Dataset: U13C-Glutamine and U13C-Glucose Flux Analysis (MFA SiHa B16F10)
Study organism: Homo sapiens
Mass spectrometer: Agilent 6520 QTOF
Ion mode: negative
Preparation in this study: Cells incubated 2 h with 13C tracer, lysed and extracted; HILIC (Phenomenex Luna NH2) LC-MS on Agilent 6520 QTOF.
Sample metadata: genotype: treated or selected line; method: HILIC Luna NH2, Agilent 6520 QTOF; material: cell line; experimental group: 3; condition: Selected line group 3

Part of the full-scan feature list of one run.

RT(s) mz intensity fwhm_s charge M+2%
963 405.978 1.4e3 8 - -
963 861.077 1.4e3 15 - -
964 618.132 4.2e3 12 - -
964 820.057 2.5e3 14 - -
964 241.002 2.4e3 23 - -
964 842.042 2.1e3 12 - -
964 344.983 1.7e3 5 - -
964 384.987 1.4e3 7 - -
964 826.068 1.3e3 14 - -
964 564.070 1.2e3 23 - -
964 363.098 1.1e3 16 - -
965 633.072 3.9e3 19 - -
965 132.031 3.3e3 17 - -
965 657.074 1.3e3 12 - -
965 622.130 1.1e3 7 - -
965 809.102 1.1e3 9 - -
966 636.084 3.1e3 15 - -
966 784.145 1.9e3 19 1 -
966 304.048 1.9e3 8 - -
966 655.068 1.7e3 13 - -
966 468.128 1.5e3 25 - -
966 858.014 1.5e3 10 - -
966 285.533 1.4e3 14 - -
966 656.072 1.3e3 18 - -
966 825.069 1.2e3 15 - -
966 208.072 1.2e3 7 - -
966 674.041 1.2e3 19 - -
966 688.001 1.1e3 14 - -
967 305.544 4.3e3 20 - -
967 652.053 3.9e3 19 - -
967 630.057 2.0e3 14 - -
967 681.992 1.7e3 20 - -
967 177.039 1.7e3 26 - -
967 596.057 1.5e3 10 - -
967 672.031 1.4e3 18 - -
967 313.977 1.4e3 11 - -
967 318.060 1.1e3 12 - -
967 279.994 1.1e3 8 - -
968 287.539 3.5e3 19 - -
968 348.087 3.0e3 23 - -
968 666.011 2.4e3 20 - -
968 592.045 2.4e3 19 - -
968 597.062 2.0e3 19 - -
968 385.049 1.3e3 13 - -
968 157.123 1.2e3 34 - -
968 204.913 1.2e3 15 - -
968 318.065 1.1e3 8 - -
969 587.028 2.4e3 20 - -
969 533.077 2.2e3 21 1 -
969 303.036 2.1e3 21 - -
969 464.054 1.8e3 8 - -
969 138.978 1.8e3 13 - -
969 590.039 1.5e3 19 - -
969 684.037 1.1e3 7 - -
970 649.043 4.3e3 21 - -
970 463.036 3.3e3 22 - -
970 587.032 2.7e3 13 - -
970 595.055 2.4e3 20 - -
970 247.033 2.3e3 17 - -
970 111.020 1.9e3 18 - -
970 282.032 1.9e3 17 - -
970 344.987 1.6e3 6 - -
970 657.069 1.4e3 10 - -
970 605.013 1.2e3 9 - -
971 447.061 2.4e3 21 1 -
971 304.056 2.0e3 15 - -
971 255.113 1.7e3 17 - -
971 601.062 1.4e3 16 - -
971 389.989 1.3e3 20 - -
971 357.973 1.2e3 11 - -
971 648.027 1.1e3 8 - -
971 192.067 1.1e3 13 - -
971 666.114 1.1e3 22 - -
972 631.010 4.7e3 22 - -
972 535.039 4.5e3 21 - -
972 215.972 4.3e3 18 - -
972 303.540 1.5e3 9 - -
972 231.022 1.2e3 9 - -
973 646.987 3.7e3 20 - -
973 594.052 2.7e3 20 - -
973 481.099 1.8e3 19 - -
973 540.051 1.5e3 15 - -
973 684.045 1.3e3 7 - -
973 346.027 1.2e3 10 - -
973 284.527 1.2e3 11 - -
973 530.064 1.1e3 23 - -
973 702.070 1.1e3 26 - -
974 603.005 3.6e3 20 - -
974 669.132 2.4e3 18 - -
974 310.901 2.3e3 16 - -
974 464.049 1.7e3 12 - -
974 368.060 1.2e3 9 - -
974 654.051 1.2e3 6 - -
975 706.992 2.1e3 12 - -
975 171.064 1.6e3 23 - -
975 675.040 1.6e3 15 - -
975 331.910 1.2e3 12 - -
976 349.047 3.0e3 10 - -
976 388.051 2.2e3 9 - -
976 523.048 2.1e3 15 - -
